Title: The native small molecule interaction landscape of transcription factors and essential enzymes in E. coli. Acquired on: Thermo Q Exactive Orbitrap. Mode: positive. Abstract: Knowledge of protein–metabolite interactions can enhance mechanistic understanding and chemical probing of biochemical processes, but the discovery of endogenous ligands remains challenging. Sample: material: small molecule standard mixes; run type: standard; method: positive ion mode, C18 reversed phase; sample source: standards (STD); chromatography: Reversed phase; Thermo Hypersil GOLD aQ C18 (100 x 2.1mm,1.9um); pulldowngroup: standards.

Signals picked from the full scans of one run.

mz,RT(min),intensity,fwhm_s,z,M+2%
188.985,1.81,1.6e4,32,-,-
337.048,1.83,7.0e4,4,-,-
345.400,1.83,3.3e4,4,-,-
231.040,1.83,2.3e4,78,-,-
265.967,1.83,1.9e4,73,-,-
310.908,1.83,1.6e4,45,-,-
250.924,1.83,1.5e4,21,-,-
298.910,1.85,2.7e4,108,-,-
199.944,1.85,2.0e4,49,-,-
383.188,1.85,1.6e4,61,-,-
252.894,1.85,1.4e4,27,-,-
283.912,1.87,1.7e4,50,-,-
165.070,1.87,1.4e4,27,-,-
226.952,1.89,1.9e4,29,-,-
194.966,1.89,1.4e4,7,-,-
301.934,1.89,1.4e4,28,-,-
452.772,1.89,1.3e4,24,-,-
230.995,1.90,1.3e5,8,-,-
348.931,1.90,1.2e5,6,-,-
249.006,1.90,1.1e5,7,-,-
235.027,1.90,8.3e4,6,-,-
205.016,1.90,8.2e4,10,-,-
193.065,1.90,5.8e4,8,-,-
207.081,1.90,4.0e4,6,-,-
336.980,1.90,3.6e4,7,-,-
362.947,1.90,3.3e4,6,-,-
203.000,1.90,2.9e4,28,-,-
366.941,1.90,2.8e4,6,-,-
408.934,1.90,2.2e4,4,-,-
233.034,1.90,2.2e4,6,-,-
175.055,1.90,2.1e4,6,-,-
263.004,1.90,2.0e4,7,-,-
350.851,1.90,1.8e4,33,-,-
304.941,1.90,1.6e4,13,-,-
215.902,1.90,1.5e4,28,-,-
275.897,1.90,1.4e4,22,-,-
183.949,1.90,1.1e4,14,-,-
324.853,1.92,2.0e4,29,-,-
221.011,1.92,1.5e4,4,-,-
443.122,1.92,1.4e4,8,-,-
268.904,1.94,4.9e4,116,-,-
227.176,1.94,2.5e4,33,-,-
326.892,1.94,1.7e4,30,-,-
342.819,1.94,1.5e4,7,-,-
277.068,1.96,5.3e4,4,-,-
292.908,1.96,1.9e4,29,-,-
260.212,1.96,1.6e4,30,-,-
402.830,1.96,1.5e4,26,-,-
331.858,1.96,1.5e4,26,-,-
223.931,1.96,1.5e4,24,-,-
195.027,1.96,1.5e4,29,-,-
160.013,1.96,1.4e4,17,-,-
172.033,1.96,1.3e4,10,-,-
165.007,1.96,1.1e4,22,-,-
294.920,1.98,2.5e5,167,-,-
309.937,1.98,2.2e4,64,-,-
402.891,1.98,1.9e4,8,-,-
209.892,1.98,1.7e4,28,-,-
194.904,1.98,1.6e4,42,-,-
219.967,1.98,1.3e4,27,-,-
355.070,1.98,1.2e4,23,-,-
264.913,2.00,3.3e4,45,-,-
531.800,2.00,2.2e4,28,-,-
236.457,2.00,1.4e4,27,-,-
248.928,2.00,1.4e4,24,-,-
175.018,2.00,1.3e4,21,-,-
291.937,2.00,1.2e4,13,-,-
420.809,2.00,1.1e4,14,-,-
408.027,2.00,1.0e4,13,-,-
391.825,2.02,1.7e4,36,-,-
380.882,2.02,1.3e4,24,-,-
215.034,2.02,1.3e4,26,-,-
346.912,2.03,1.7e4,43,-,-
424.803,2.03,1.4e4,26,-,-
257.905,2.03,1.3e4,8,-,-
162.055,2.05,1.5e5,9,1,-
176.071,2.05,7.8e4,7,-,-
288.867,2.05,2.4e4,67,-,-
371.772,2.05,1.9e4,29,-,-
220.975,2.05,1.7e4,44,-,-
250.964,2.05,1.3e4,17,-,-
161.010,2.05,1.2e4,23,-,-
289.975,2.07,9.6e4,9,-,-
245.985,2.07,2.3e4,12,-,-
204.016,2.07,2.2e4,94,-,-
286.879,2.07,1.7e4,30,-,-
491.210,2.07,1.5e4,50,-,-
349.824,2.07,1.4e4,30,-,-
250.924,2.07,1.4e4,11,-,-
212.944,2.07,1.3e4,26,-,-
277.180,2.07,1.2e4,20,-,-
262.916,2.07,1.1e4,10,-,-
276.893,2.07,1.1e4,17,-,-
300.202,2.09,1.9e4,39,-,-
240.152,2.09,1.3e4,26,-,-
279.094,2.09,1.2e4,19,-,-
395.849,2.09,1.2e4,9,-,-
366.863,2.09,1.1e4,13,-,-
377.806,2.09,1.0e4,10,-,-
190.000,2.11,1.4e4,22,-,-
442.302,2.11,1.3e4,23,-,-
358.863,2.11,1.2e4,16,-,-
329.928,2.11,1.1e4,9,-,-
326.296,2.11,1.0e4,9,-,-
288.925,2.13,1.8e4,43,-,-
397.882,2.13,1.3e4,16,-,-
436.821,2.13,1.2e4,21,-,-
402.890,2.13,1.1e4,7,-,-
284.171,2.13,1.0e4,12,-,-
221.154,2.13,9.8e3,10,-,-
324.156,2.14,9.4e4,4,-,-
241.216,2.14,2.0e4,87,-,-
376.887,2.14,1.8e4,43,-,-
441.298,2.16,4.4e4,52,-,-
222.899,2.16,1.8e4,68,-,-
257.905,2.16,1.3e4,7,-,-
255.970,2.16,1.2e4,20,-,-
481.855,2.16,1.0e4,11,-,-
223.170,2.16,9.4e3,12,-,-
280.942,2.18,2.1e4,69,-,-
305.246,2.18,1.5e4,14,-,-
267.144,2.18,1.5e4,18,-,-
368.785,2.18,1.2e4,17,-,-
269.211,2.18,1.2e4,22,-,-
316.921,2.20,4.5e4,65,-,-
519.241,2.20,3.2e4,165,-,-
312.889,2.20,1.4e4,8,-,-
251.976,2.20,9.7e3,10,-,-
236.016,2.20,9.6e3,10,-,-
152.952,2.20,8.3e3,4,-,-
267.113,2.22,5.2e4,7,-,-
327.127,2.22,1.7e4,13,-,-
199.170,2.22,1.6e4,42,-,-
296.929,2.22,1.3e4,10,-,-
256.909,2.22,1.3e4,9,-,-
426.865,2.22,1.2e4,14,-,-
421.833,2.22,1.0e4,7,-,-
439.102,2.24,2.4e4,8,-,-
293.934,2.24,1.8e4,56,-,-
258.863,2.24,1.2e4,9,-,-
163.076,2.24,1.0e4,4,-,-
260.078,2.27,4.6e4,4,-,-
167.073,2.27,2.8e4,32,-,-
278.928,2.27,2.2e4,44,-,-
259.116,2.27,1.1e4,18,-,-
169.046,2.29,6.5e4,99,-,-
328.901,2.29,3.3e4,113,-,-
343.159,2.29,2.2e4,41,-,-
299.879,2.29,2.2e4,75,-,-
413.267,2.29,2.0e4,29,-,-
201.074,2.29,1.4e4,23,-,-
312.941,2.29,1.3e4,13,-,-
209.058,2.29,1.2e4,11,-,-
344.228,2.31,3.4e4,12,-,-
228.946,2.31,2.0e4,68,-,-
220.051,2.31,1.4e4,41,-,-
181.123,2.31,1.3e4,17,-,-
193.016,2.33,1.5e4,41,-,-
188.092,2.33,1.3e4,29,-,-
179.030,2.35,7.9e4,101,-,-
329.143,2.35,2.4e4,21,-,-
372.187,2.35,2.3e4,6,-,-
263.902,2.35,2.1e4,14,-,-
290.160,2.35,2.1e4,20,-,-
467.875,2.35,1.8e4,57,-,-
294.931,2.35,1.6e4,21,-,-
181.086,2.35,1.6e4,30,-,-
161.096,2.35,1.6e4,66,-,-
195.138,2.35,1.6e4,44,-,-
454.860,2.35,1.5e4,32,-,-
243.138,2.35,1.4e4,40,-,-
280.994,2.35,1.3e4,32,-,-
184.079,2.36,2.2e5,4,-,-
319.090,2.36,1.8e5,4,-,-
209.074,2.36,1.8e5,4,-,-
329.046,2.36,1.6e5,4,-,-
316.028,2.36,1.5e5,4,-,-
419.015,2.36,1.3e5,4,-,-
383.052,2.36,1.3e5,4,-,-
283.042,2.36,1.3e5,4,-,-
321.021,2.36,1.2e5,4,-,-
372.044,2.36,1.2e5,4,-,-
334.992,2.36,1.2e5,5,-,-
452.927,2.36,1.1e5,4,-,-
398.939,2.36,1.1e5,4,-,-
251.103,2.36,1.1e5,4,-,-
461.984,2.36,1.0e5,4,-,-
319.064,2.36,9.8e4,4,-,-
166.069,2.36,9.4e4,4,-,-
482.977,2.36,8.8e4,4,-,-
348.044,2.36,8.7e4,4,-,-
246.094,2.36,8.7e4,4,-,-
335.036,2.36,8.6e4,4,-,-
338.171,2.36,8.1e4,4,-,-
353.065,2.36,8.0e4,4,-,-
285.075,2.36,7.9e4,4,-,-
447.969,2.36,7.7e4,4,-,-
228.083,2.36,7.3e4,5,-,-
333.070,2.36,7.0e4,4,-,-
462.956,2.36,6.8e4,4,-,-
365.041,2.36,6.8e4,4,-,-
428.973,2.36,6.1e4,4,-,-
155.715,2.36,5.5e4,4,-,-
340.018,2.36,5.5e4,4,-,-
361.057,2.36,5.4e4,4,-,-
475.964,2.36,5.4e4,4,-,-
345.020,2.36,5.2e4,4,-,-
297.019,2.36,5.2e4,4,-,-
289.060,2.36,5.1e4,4,-,-
416.950,2.36,5.0e4,5,-,-
449.006,2.36,5.0e4,4,-,-
454.924,2.36,4.8e4,4,-,-
434.916,2.36,4.8e4,4,-,-
336.988,2.36,4.4e4,5,-,-
328.038,2.36,4.2e4,4,-,-
344.012,2.36,3.8e4,4,-,-
167.073,2.36,3.7e4,9,-,-
442.898,2.36,3.2e4,4,-,-
375.033,2.36,3.2e4,4,-,-
282.222,2.36,2.0e4,59,-,-
151.035,2.36,2.0e4,56,-,-
183.081,2.36,1.8e4,44,-,-
542.755,2.36,1.6e4,33,-,-
293.175,2.36,1.6e4,42,-,-
193.123,2.36,1.5e4,40,-,-
256.841,2.36,1.5e4,33,-,-
177.112,2.36,1.3e4,36,-,-
252.959,2.38,5.8e4,112,-,-
265.253,2.38,2.3e4,103,-,-
281.248,2.38,1.8e4,81,-,-
175.097,2.38,1.8e4,42,-,-
153.034,2.38,1.6e4,42,-,-
160.990,2.38,1.6e4,24,-,-
279.094,2.38,1.5e4,19,-,-
371.102,2.38,1.4e4,25,-,-
185.154,2.38,1.1e4,21,-,-
295.928,2.40,7.2e4,76,-,-
177.993,2.40,2.3e4,62,-,-
272.917,2.40,1.9e4,61,-,-
399.347,2.40,1.7e4,72,-,-
256.909,2.40,1.5e4,20,-,-
168.050,2.40,1.4e4,40,-,-
305.157,2.42,2.5e4,144,-,-
223.981,2.42,1.5e4,10,-,-
294.957,2.42,1.5e4,42,-,-
215.034,2.42,1.2e4,9,-,-
262.983,2.44,4.1e4,117,-,-
395.197,2.44,3.4e4,6,-,-
266.959,2.44,3.1e4,49,-,-
229.012,2.44,2.4e4,44,-,-
250.993,2.44,1.6e4,39,-,-
155.070,2.44,1.4e4,36,-,-
206.988,2.44,1.4e4,38,-,-
283.912,2.44,1.3e4,10,-,-
176.998,2.44,1.3e4,9,-,-
324.914,2.44,1.2e4,8,-,-
172.105,2.44,1.2e4,8,-,-
235.871,2.44,1.1e4,10,-,-
153.055,2.46,1.8e5,4,-,-
270.990,2.46,9.7e4,4,-,-
222.000,2.46,3.2e4,66,-,-
364.835,2.46,2.8e4,61,-,-
202.108,2.46,2.2e4,4,-,-
288.913,2.46,1.9e4,58,-,-
171.063,2.46,1.7e4,32,-,-
305.246,2.46,1.2e4,9,-,-
219.967,2.46,1.2e4,8,-,-
340.260,2.47,1.1e5,8,1,-
388.255,2.47,4.5e4,8,-,-
371.228,2.47,4.0e4,9,-,-
362.242,2.47,1.9e4,4,-,-
178.034,2.47,1.8e4,53,-,-
485.812,2.47,1.6e4,44,-,-
250.934,2.47,1.3e4,9,-,-
362.909,2.47,1.3e4,9,-,-
426.866,2.47,1.2e4,10,-,-
240.153,2.47,1.2e4,7,-,-
416.213,2.49,2.9e4,7,-,-
358.862,2.49,1.3e4,10,-,-
282.950,2.51,3.2e4,45,-,-
310.916,2.51,1.4e4,10,-,-
267.144,2.51,1.2e4,9,-,-
243.232,2.51,1.1e4,7,-,-
212.870,2.51,1.1e4,8,-,-
254.943,2.51,1.1e4,4,-,-
178.108,2.51,1.1e4,8,-,-
221.154,2.51,1.0e4,8,-,-
431.066,2.53,1.7e5,4,-,-
295.181,2.53,8.2e4,17,1,-
276.842,2.53,2.4e4,44,-,-
342.917,2.53,1.6e4,38,-,-
245.986,2.53,1.6e4,10,-,-
292.908,2.53,1.4e4,8,-,-
206.045,2.53,1.1e4,9,-,-
183.062,2.55,1.9e5,93,-,-
217.032,2.55,1.4e5,105,-,-
231.048,2.55,2.0e4,36,-,-
195.042,2.55,1.6e4,33,-,-
179.107,2.55,1.5e4,53,-,-
154.956,2.55,1.4e4,10,-,-
337.932,2.55,1.3e4,8,-,-
192.976,2.55,1.2e4,6,-,-
209.118,2.55,1.1e4,8,-,-
174.969,2.55,1.0e4,7,-,-
351.028,2.57,6.3e4,4,-,-
176.071,2.57,5.7e4,4,-,-
227.128,2.57,1.4e4,11,-,-
432.281,2.59,5.5e4,4,-,-
231.016,2.60,2.4e5,5,-,-
217.039,2.60,2.3e5,5,-,-
221.060,2.60,2.3e5,5,-,-
289.123,2.60,1.3e5,4,-,-
265.019,2.60,1.1e5,5,-,-
332.936,2.60,1.0e5,5,-,-
253.022,2.60,9.7e4,5,-,-
177.070,2.60,9.7e4,5,-,-
240.993,2.60,9.4e4,5,-,-
203.049,2.60,9.1e4,5,-,-
265.037,2.60,8.8e4,6,-,-
193.065,2.60,7.8e4,5,-,-
232.014,2.60,7.8e4,6,-,-
285.058,2.60,7.5e4,5,-,-
364.962,2.60,7.4e4,6,-,-
260.035,2.60,6.3e4,5,-,-
222.982,2.60,5.6e4,5,-,-
236.034,2.60,5.4e4,5,-,-
222.055,2.60,5.1e4,5,-,-
250.015,2.60,5.0e4,11,-,-
191.037,2.60,4.8e4,4,-,-
363.954,2.60,4.7e4,4,-,-
410.949,2.60,4.4e4,8,-,-
320.985,2.60,4.2e4,5,-,-
334.974,2.60,4.0e4,4,-,-
460.239,2.60,3.9e4,5,-,-
353.011,2.60,3.8e4,5,-,-
322.952,2.60,3.0e4,103,-,-
279.232,2.60,3.0e4,155,-,-
279.008,2.62,2.4e5,5,-,-
252.935,2.62,2.3e5,4,-,-
278.979,2.62,2.3e5,5,-,-
400.024,2.62,2.1e5,4,-,-
260.968,2.62,2.0e5,5,-,-
408.894,2.62,2.0e5,5,-,-
311.058,2.62,1.9e5,5,-,-
367.010,2.62,1.8e5,4,-,-
251.000,2.62,1.7e5,5,-,-
249.025,2.62,1.7e5,4,-,-
248.984,2.62,1.6e5,5,-,-
293.047,2.62,1.6e5,3,-,-
283.039,2.62,1.6e5,5,-,-
327.102,2.62,1.5e5,3,-,-
330.949,2.62,1.5e5,4,-,-
210.968,2.62,1.4e5,4,-,-
276.980,2.62,1.4e5,5,-,-
173.962,2.62,1.4e5,6,-,-
337.086,2.62,1.3e5,4,-,-
319.006,2.62,1.3e5,4,-,-
187.005,2.62,1.2e5,5,-,-
269.060,2.62,1.2e5,5,-,-
371.044,2.62,1.2e5,4,-,-
284.970,2.62,1.1e5,5,-,-
303.034,2.62,1.1e5,5,-,-
382.964,2.62,1.1e5,5,-,-
237.034,2.62,1.1e5,5,-,-
335.993,2.62,1.0e5,4,-,-
301.032,2.62,1.0e5,5,-,-
333.022,2.62,8.8e4,5,-,-
289.988,2.62,8.6e4,6,-,-
279.977,2.62,8.3e4,5,-,-
208.990,2.62,7.9e4,5,-,-
307.998,2.62,7.6e4,5,-,-
246.019,2.62,7.2e4,6,-,-
299.051,2.62,6.8e4,5,-,-
425.933,2.62,6.2e4,5,-,-
162.031,2.62,6.2e4,5,-,-
191.086,2.62,6.1e4,6,-,-
290.926,2.62,5.9e4,12,-,-
215.001,2.62,5.8e4,6,-,-
283.998,2.62,5.6e4,4,-,-
213.034,2.62,5.5e4,4,-,-
332.946,2.62,5.3e4,4,-,-
212.985,2.62,5.0e4,5,-,-
217.977,2.62,5.0e4,4,-,-
187.058,2.62,4.7e4,4,-,-
249.956,2.62,4.5e4,4,-,-
279.017,2.62,4.5e4,4,-,-
247.056,2.62,4.5e4,4,-,-
268.105,2.62,4.2e4,4,-,-
286.958,2.62,4.0e4,6,-,-
242.971,2.62,3.4e4,5,-,-
416.876,2.62,3.0e4,4,-,-
271.026,2.64,2.5e5,6,-,-
370.915,2.64,2.5e5,6,-,-
270.990,2.64,2.4e5,5,-,-
270.019,2.64,2.4e5,5,-,-
153.055,2.64,2.2e5,6,-,-
227.049,2.64,2.0e5,5,-,-
227.023,2.64,2.0e5,6,-,-
220.990,2.64,1.8e5,4,-,-
255.017,2.64,1.7e5,5,-,-
